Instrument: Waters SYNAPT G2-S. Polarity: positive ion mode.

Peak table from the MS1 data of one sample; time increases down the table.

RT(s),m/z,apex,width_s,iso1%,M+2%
852,181.999,4.9e2,68,-,-
852,311.203,4.4e2,68,-,-
852,111.092,4.0e2,65,-,-
852,235.912,2.7e2,45,-,-
856,209.172,1.4e3,138,-,-
856,307.047,8.8e2,113,-,-
856,133.098,8.3e2,40,-,-
856,419.048,5.4e2,52,-,-
856,476.305,3.9e2,35,-,-
856,750.526,2.7e2,43,-,-
860,216.928,7.4e2,85,-,-
860,356.988,5.8e2,138,-,-
860,238.182,3.4e2,36,-,-
860,178.122,3.1e2,45,-,-
860,838.231,2.3e2,32,-,-
863,228.089,9.7e2,81,-,-
863,158.093,9.5e2,23,-,-
863,172.975,4.6e2,92,-,-
863,506.315,3.9e2,28,-,-
863,365.050,3.2e2,76,-,-
868,184.993,6.9e2,136,-,-
868,688.205,5.3e2,41,-,-
868,445.264,5.2e2,90,-,-
868,175.133,3.7e2,60,-,-
872,264.039,1.3e3,133,-,-
872,154.982,8.2e2,105,-,-
872,401.237,6.8e2,96,-,-
872,229.155,6.0e2,45,-,-
872,248.162,3.9e2,36,-,-
872,141.966,3.2e2,40,-,-
872,173.129,3.0e2,33,-,-
872,324.327,2.9e2,56,-,-
872,192.123,2.8e2,45,-,-
872,369.383,2.6e2,40,-,-
872,188.002,2.5e2,25,-,-
872,361.361,2.5e2,41,-,-
876,157.961,9.5e2,145,-,-
876,358.305,6.8e2,65,-,-
876,296.295,6.5e2,189,-,-
876,763.224,5.8e2,20,-,-
